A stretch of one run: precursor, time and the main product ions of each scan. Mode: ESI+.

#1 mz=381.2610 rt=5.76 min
m/z | Height
:-: | :-:
381.2053 | 0.11
381.2609 | 1.00

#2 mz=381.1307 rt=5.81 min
m/z | Height
:-: | :-:
381.1309 | 1.00
381.2608 | 0.15

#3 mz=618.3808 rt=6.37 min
m/z | Height
:-: | :-:
60.0812 | 0.04
86.0966 | 0.30
104.1069 | 0.04
124.9998 | 0.06
146.9818 | 0.18
184.0734 | 1.00
185.0765 | 0.03
435.2712 | 0.14
559.2650 | 0.09

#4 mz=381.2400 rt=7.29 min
m/z | Height
:-: | :-:
86.0963 | 0.04
95.9534 | 0.03
214.8370 | 0.04
344.8435 | 0.04
346.6895 | 0.04
381.2406 | 1.00

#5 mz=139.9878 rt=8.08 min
m/z | Height
:-: | :-:
57.9352 | 0.18
74.0966 | 0.09
98.9613 | 0.10
116.9719 | 1.00
139.9878 | 0.05

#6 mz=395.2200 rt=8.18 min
m/z | Height
:-: | :-:
116.9719 | 0.33
116.9843 | 0.24
131.0000 | 0.19
145.0156 | 0.19
157.0161 | 0.11
158.9950 | 0.30
170.9950 | 0.22
173.0107 | 0.57
174.9900 | 0.66
177.0054 | 0.34
181.0527 | 0.14
185.0105 | 0.20
187.0262 | 0.17
189.0058 | 0.62
191.0211 | 0.13
195.0684 | 0.14
199.0264 | 0.18
203.0209 | 0.19
209.0837 | 0.14
313.1668 | 0.59
331.1776 | 1.00
349.1887 | 0.50

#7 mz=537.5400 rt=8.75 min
m/z | Height
:-: | :-:
61.9009 | 0.06
62.9359 | 0.06
102.0296 | 0.06
102.9320 | 0.08
281.2963 | 0.14
282.2784 | 1.00
283.2823 | 0.10
299.3059 | 0.39
434.3665 | 0.09

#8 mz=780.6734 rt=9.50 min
m/z | Height
:-: | :-:
59.0496 | 0.13
100.9066 | 0.04
102.8687 | 0.03
251.1132 | 0.03
264.2684 | 1.00
265.2723 | 0.13
380.8314 | 0.03
458.7087 | 0.04
552.6290 | 0.04
553.6588 | 0.04

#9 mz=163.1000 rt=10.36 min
m/z | Height
:-: | :-:
56.0188 | 0.03
73.9930 | 0.04
105.0335 | 0.41
113.9638 | 0.19
122.0711 | 0.09
163.0975 | 1.00

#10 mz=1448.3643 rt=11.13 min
m/z | Height
:-: | :-:
73.0471 | 0.46
91.0574 | 1.00
92.0572 | 0.07
93.0543 | 0.11
127.1716 | 0.07
167.0557 | 0.35
225.0438 | 0.10
257.3168 | 0.07
285.0096 | 0.28
286.0101 | 0.12
287.0061 | 0.08
299.0601 | 0.21
300.0635 | 0.10
301.0596 | 0.15
355.0697 | 0.30
356.0732 | 0.23
357.0682 | 0.15
358.0706 | 0.11
359.0269 | 0.13
361.0280 | 0.09
559.5181 | 0.09
931.5517 | 0.07

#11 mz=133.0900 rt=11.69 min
m/z | Height
:-: | :-:
50.0182 | 0.03
64.9276 | 0.09
73.8995 | 0.03
89.0020 | 0.80
89.0597 | 1.00
90.0009 | 0.15
98.0072 | 0.31
117.9593 | 0.15
118.9672 | 0.05
123.9644 | 0.23
129.0789 | 0.04

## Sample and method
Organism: Mus musculus
MS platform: Q Exactive
Preparation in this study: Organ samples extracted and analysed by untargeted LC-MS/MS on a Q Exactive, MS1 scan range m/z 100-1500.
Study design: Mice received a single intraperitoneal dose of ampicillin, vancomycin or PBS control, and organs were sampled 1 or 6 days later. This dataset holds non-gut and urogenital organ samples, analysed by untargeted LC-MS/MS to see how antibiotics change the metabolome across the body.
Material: heart
Sex: female
Dataset: ABX 3D Mouse Plates 22-28
